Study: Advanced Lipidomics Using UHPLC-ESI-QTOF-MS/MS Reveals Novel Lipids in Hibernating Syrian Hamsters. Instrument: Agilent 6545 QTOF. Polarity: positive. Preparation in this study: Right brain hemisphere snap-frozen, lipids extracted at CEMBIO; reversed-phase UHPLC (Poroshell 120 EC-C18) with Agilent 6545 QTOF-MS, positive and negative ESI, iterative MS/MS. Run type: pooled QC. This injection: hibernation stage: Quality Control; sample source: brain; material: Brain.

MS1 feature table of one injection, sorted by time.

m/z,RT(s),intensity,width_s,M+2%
757.622,574,7.4e3,16,-
822.561,574,3.9e3,19,-
889.566,574,1.8e3,11,-
946.572,574,1.5e3,21,-
962.566,574,1.2e3,19,-
1212.843,574,9.5e2,13,-
1177.332,574,7.6e2,5,-
890.567,575,6.8e3,14,14
752.558,575,6.7e3,10,-
840.526,575,3.8e3,21,-
928.526,575,2.2e3,11,-
970.515,575,1.7e3,9,-
775.545,575,1.5e3,15,-
1568.156,575,1.3e3,8,-
804.563,575,9.4e2,18,-
1201.330,575,8.3e2,5,-
1175.865,575,8.0e2,7,-
867.545,576,7.4e3,12,15
826.607,576,1.7e3,24,-
1189.334,576,1.6e3,20,-
882.596,576,1.5e3,12,-
747.571,576,9.9e2,12,-
918.669,577,3.8e3,14,24
685.435,577,3.4e3,9,-
748.526,577,2.4e3,13,-
759.522,577,2.1e3,15,-
708.511,577,1.3e3,11,-
883.521,577,8.3e2,20,-
882.524,577,7.8e2,13,-
680.480,578,4.9e3,12,15
737.538,578,4.2e3,11,-
810.044,578,2.1e3,7,-
796.077,578,2.0e3,13,-
766.575,578,1.1e3,19,-
1596.595,578,9.7e2,5,-
1561.116,578,9.0e2,22,-
1585.604,578,8.5e2,6,-
1596.094,579,7.1e3,8,56
773.537,579,3.6e3,14,-
570.545,579,1.5e3,13,-
1205.818,579,1.0e3,6,-
1216.310,579,1.0e3,7,-
1623.573,579,9.8e2,6,-
804.621,580,2.3e3,14,-
1582.102,580,1.2e3,14,-
1612.079,580,1.1e3,6,-
802.569,580,1.1e3,20,-
1601.587,580,1.1e3,8,-
822.582,581,1.7e3,7,-
429.375,581,1.4e3,20,-
785.529,581,1.3e3,10,-
830.509,582,8.2e3,10,20
1628.062,582,6.4e3,9,60
768.593,582,6.2e3,10,-
1650.044,582,4.8e3,9,57
800.660,582,1.3e3,14,-
799.603,582,1.2e3,13,-
1243.282,582,1.2e3,8,-
1628.563,582,1.1e3,5,-
1618.075,582,9.1e2,7,-
1626.077,582,8.8e2,6,-
1604.085,582,8.3e2,12,-
1650.548,582,8.2e2,7,-
1590.091,582,7.5e2,5,-
1639.060,582,7.5e2,6,-
1600.125,583,4.5e3,10,-
746.613,583,3.3e3,10,-
651.535,583,1.1e3,14,-
852.491,583,1.0e3,12,-
1617.573,583,9.5e2,6,-
602.490,583,8.7e2,31,-
918.521,584,3.4e3,14,-
876.510,584,1.3e3,17,-
1478.113,584,1.1e3,13,-
784.640,584,1.1e3,11,-
706.578,584,8.8e2,27,-
838.546,585,3.5e3,28,-
1622.108,585,2.9e3,11,-
798.600,585,2.2e3,12,-
804.665,585,1.7e3,10,-
1653.058,585,1.2e3,10,-
540.535,585,1.2e3,11,-
934.508,585,1.1e3,18,-
864.625,585,9.2e2,13,-
823.052,585,9.0e2,9,-
856.654,585,7.7e2,9,-
732.592,586,8.0e3,13,-
1510.083,586,4.7e3,10,43
796.574,586,4.3e3,21,-
738.542,586,3.5e3,17,-
1572.189,586,3.1e3,11,47
1504.129,586,1.7e3,10,47
878.507,586,1.6e3,18,-
921.497,586,9.4e2,18,-
1618.216,586,8.7e2,8,-
1016.517,586,8.4e2,13,-
824.556,587,8.1e3,20,21
817.570,587,4.2e3,21,-
950.596,587,3.0e3,11,-
1532.063,587,2.1e3,10,52
1554.047,587,1.5e3,8,63
711.538,587,1.3e3,9,-
1576.030,587,1.3e3,9,-
1526.113,587,1.1e3,13,-
1602.139,588,4.5e3,11,46
598.587,588,2.3e3,11,-
916.581,588,2.2e3,18,-
791.641,588,1.2e3,16,-
1024.465,588,1.0e3,18,-
893.559,589,2.5e3,15,-
1646.108,589,1.4e3,8,66
756.493,589,9.9e2,11,-
866.542,589,9.5e2,15,-
577.519,589,9.3e2,12,-
762.502,590,6.7e3,14,15
1596.191,590,4.2e3,9,47
1528.128,590,2.0e3,11,45
825.611,590,1.3e3,12,-
944.516,590,1.1e3,18,-
1572.094,590,8.8e2,5,-
842.580,590,7.5e2,22,-
813.673,591,3.6e3,11,-
821.085,591,2.2e3,9,-
1570.175,591,1.6e3,11,-
1436.067,591,8.0e2,8,-
917.563,592,3.7e3,11,-
1620.191,592,3.2e3,8,49
754.618,592,2.0e3,13,-
688.524,592,1.4e3,18,-
844.507,592,1.4e3,14,-
807.575,592,1.3e3,14,-
628.357,592,8.5e2,9,-
804.490,592,7.6e2,21,-
914.585,593,4.7e3,12,-
940.580,593,3.4e3,9,15
939.581,593,7.7e2,9,-
568.335,594,1.6e3,11,-
745.619,594,1.5e3,9,-
874.571,594,1.3e3,13,-
876.624,594,1.1e3,12,-
1020.529,594,1.0e3,10,-
978.539,594,8.8e2,11,-
419.275,594,7.5e2,17,-
834.524,596,2.4e3,40,-
856.506,596,1.4e3,22,-
780.596,598,5.2e3,14,-
772.524,598,3.7e3,12,-
854.637,598,2.5e3,12,-
816.665,598,1.8e3,20,-
794.506,598,1.6e3,10,-
740.603,598,1.3e3,11,-
241.004,598,1.1e3,20,-
165.055,598,9.0e2,24,-
106.966,598,8.7e2,14,-
770.508,598,8.6e2,10,-
882.520,598,7.5e2,15,-
167.154,599,1.0e3,36,-
553.369,599,9.4e2,14,-
550.628,600,3.9e3,19,-
254.139,600,7.7e2,21,-
595.588,601,3.7e3,20,-
128.954,601,2.8e3,17,-
855.641,601,1.8e3,12,-
213.009,601,7.7e2,14,-
152.107,601,7.6e2,17,-
116.144,601,7.4e2,20,-
537.395,602,7.8e3,14,10
190.941,602,8.1e2,10,-
866.587,602,7.8e2,13,-
198.993,602,7.8e2,13,-
751.591,602,7.5e2,6,-
537.535,603,1.5e3,25,-
517.417,603,1.3e3,24,-
769.627,603,1.2e3,13,-
886.508,603,9.2e2,7,-
105.029,603,9.0e2,20,-
873.496,603,8.4e2,10,-
590.464,603,7.5e2,17,-
603.533,604,8.4e2,12,-
316.234,604,8.2e2,12,-
831.510,604,8.1e2,12,-
327.382,604,7.5e2,24,-
870.520,605,3.2e3,11,18
1488.098,605,1.9e3,11,47
596.591,605,1.7e3,21,-
976.464,605,1.6e3,10,-
896.520,605,1.3e3,20,-
699.564,605,1.1e3,15,-
856.649,605,7.6e2,13,-
880.652,606,1.4e3,8,-
684.202,606,1.1e3,12,-
471.322,606,8.8e2,22,-
1554.044,606,8.2e2,8,-
858.598,607,7.3e3,11,-
737.553,607,5.2e3,11,-
838.687,607,3.3e3,13,-
824.616,607,1.1e3,15,-
685.203,607,9.0e2,9,-
1510.081,607,8.7e2,9,-
880.697,608,1.2e3,9,-
605.550,608,1.1e3,22,-
698.618,608,1.0e3,11,-
383.268,608,7.7e2,5,-
794.610,609,5.2e3,22,-
782.508,609,2.7e3,11,-
658.538,609,1.2e3,14,-
842.682,609,1.1e3,11,-
178.126,609,1.0e3,39,-
924.014,609,1.0e3,117,-
1195.282,609,9.8e2,7,-
738.545,610,8.1e3,12,-
1512.098,610,7.9e3,9,44
1534.080,610,4.4e3,9,-
1556.062,610,3.3e3,9,-
1578.044,610,3.1e3,9,-
574.515,610,2.4e3,13,-
799.631,610,2.1e3,18,-
828.496,610,1.6e3,12,-
910.508,610,1.6e3,19,-
815.530,610,9.8e2,16,-
1579.555,610,8.9e2,7,-
760.526,611,2.8e3,11,-
714.543,611,2.7e3,16,34
772.626,611,2.4e3,18,-
809.652,611,9.1e2,16,-
1568.563,611,8.4e2,8,-
1528.128,611,7.8e2,8,104
1598.109,611,7.8e2,8,-
1558.578,611,7.5e2,6,-
1602.044,612,6.1e3,9,52
552.535,612,4.8e3,10,-
534.524,612,3.2e3,10,-
1554.144,612,2.8e3,8,53
599.461,612,1.3e3,34,-
1576.124,612,1.2e3,10,81
736.525,612,1.0e3,17,-
1602.548,612,9.9e2,7,-
864.626,612,8.5e2,15,-
1641.605,612,8.1e2,5,-
798.541,613,3.7e3,14,17
784.665,613,2.0e3,12,-
627.534,613,1.9e3,14,-
852.510,613,1.6e3,18,-
1580.563,613,1.5e3,8,-
1681.166,613,9.8e2,8,-
830.682,614,2.6e3,14,-
1207.282,614,1.3e3,10,-
1578.225,614,1.3e3,10,55
848.615,614,9.7e2,28,-
764.593,614,8.8e2,9,-
175.119,614,8.4e2,45,-
1520.105,614,7.9e2,8,-
792.671,615,7.3e3,13,20
894.520,615,4.5e3,19,-
498.488,615,1.6e3,12,-
1268.825,615,1.1e3,9,-
714.585,615,8.3e2,41,-
890.638,616,6.0e3,12,30
774.541,616,4.9e3,18,-
835.608,616,3.3e3,15,-
759.634,616,2.3e3,15,-
872.628,616,1.0e3,12,-
868.735,616,8.5e2,10,-
383.269,616,7.6e2,13,-
423.336,617,6.1e3,24,-
934.602,617,5.0e3,13,20
437.352,617,2.7e3,23,-
854.506,617,2.3e3,20,-
415.274,617,1.9e3,24,-
1006.743,617,1.9e3,12,-
920.516,617,1.5e3,20,-
897.498,617,1.3e3,20,-
1680.162,617,8.6e2,9,-
870.477,617,8.5e2,19,-
642.612,617,8.0e2,11,-
395.305,618,7.8e3,22,8
871.672,618,7.1e3,11,7
796.584,618,6.7e3,20,-
443.305,618,6.7e3,21,10
429.289,618,6.6e3,20,-
767.603,618,4.6e3,8,-
457.321,618,4.6e3,21,12
801.612,618,3.2e3,10,-
150.113,618,1.9e3,98,-
840.625,618,1.0e3,19,-
842.638,618,9.8e2,12,-
820.522,618,7.9e2,15,-
409.321,619,7.4e3,24,10
624.603,619,2.7e3,15,-
1000.465,619,2.3e3,20,-
1016.605,619,1.2e3,12,-
566.550,620,8.0e2,18,-
852.623,621,2.0e3,10,-
399.317,621,1.2e3,108,-
777.629,622,3.4e3,10,-
796.522,622,1.5e3,19,-
823.640,622,8.8e2,8,-
884.682,622,8.4e2,8,-
728.559,623,9.8e2,12,-
178.130,623,8.3e2,17,-
740.555,624,1.8e3,19,-
764.563,625,1.8e3,14,-
120.091,625,1.7e3,63,-
226.134,627,8.1e2,50,-
784.629,628,1.3e3,12,-
105.029,628,1.3e3,47,-
104.992,628,9.1e2,39,-
766.617,629,1.0e3,15,-
162.113,629,8.7e2,85,-
340.259,630,7.0e3,111,-
140.126,630,1.0e3,106,-
148.954,630,7.6e2,32,-
194.118,631,5.2e3,98,-
813.542,631,1.1e3,21,-
198.993,631,8.5e2,47,-
778.618,631,8.0e2,16,-
860.538,631,7.5e2,30,-
818.606,632,2.4e3,11,-
824.617,632,1.2e3,17,-
287.208,632,9.4e2,83,-
165.055,632,8.8e2,62,-
227.175,633,4.7e3,105,-
106.966,634,1.3e3,35,-
789.617,635,3.9e3,15,14
285.229,635,3.2e3,94,-
176.139,635,8.1e2,58,-
313.274,636,2.5e3,11,-
511.397,636,1.5e3,110,-
551.504,636,1.5e3,12,-
167.154,637,1.3e3,63,-
810.645,637,1.1e3,8,-
952.612,637,1.0e3,13,-
230.957,637,7.9e2,29,-
764.599,638,2.1e3,14,-
190.942,639,2.0e3,30,-
164.926,639,1.0e3,32,-
250.144,639,7.9e2,56,-
828.692,640,4.1e3,11,16
726.543,640,2.0e3,11,-
742.618,640,1.8e3,12,-
848.616,640,1.7e3,13,28
800.669,640,1.1e3,18,106
213.009,640,1.0e3,38,-
850.673,641,1.7e3,12,22
238.093,641,8.4e2,98,-
188.968,642,9.0e2,38,-
316.234,642,8.2e2,51,-
560.539,642,7.8e2,10,-
128.954,643,5.1e3,37,-
398.312,644,3.6e3,115,-
578.549,644,1.4e3,12,-
241.004,645,1.4e3,56,-
810.679,645,9.0e2,13,-
152.107,645,7.7e2,58,-
171.156,645,7.6e2,35,-
636.603,646,5.9e3,15,-
600.532,646,1.2e3,15,-
766.571,647,1.5e3,19,-
148.097,648,4.7e3,90,-
984.470,648,1.5e3,10,-
164.128,648,1.4e3,106,-
112.095,648,1.3e3,79,-
676.527,649,4.2e3,11,-
797.586,649,2.8e3,20,-
498.487,649,1.2e3,12,-
633.581,649,8.7e2,14,-
814.538,649,7.6e2,18,-
742.572,650,2.7e3,18,-
878.525,650,2.1e3,12,21
838.511,650,1.3e3,12,-
178.126,650,9.8e2,26,-
878.585,650,9.3e2,22,-
698.510,651,8.5e2,12,-
325.228,651,8.0e2,38,-
341.263,652,1.7e3,105,-
799.638,653,9.8e2,16,-
339.289,654,1.4e3,18,-
242.284,654,7.5e2,26,-
802.641,655,4.2e3,17,-
223.116,655,2.9e3,93,-
778.642,656,8.9e3,12,14
595.529,656,1.3e3,15,-
918.513,656,1.2e3,14,-
1000.523,656,9.3e2,12,-
1528.108,656,9.2e2,10,-
1090.472,656,8.8e2,11,-
131.162,656,8.6e2,45,-
228.179,656,7.5e2,43,-
1008.470,657,2.7e3,12,-
1552.108,657,2.4e3,9,-
577.519,657,1.6e3,17,-
942.520,657,9.1e2,8,-
471.323,657,8.1e2,24,-
984.528,657,8.1e2,14,-
409.321,658,8.1e3,26,-
429.289,658,7.0e3,27,8
781.575,658,6.4e3,19,-
902.525,658,5.1e3,13,-
415.274,658,2.6e3,26,-
860.517,658,1.2e3,15,-
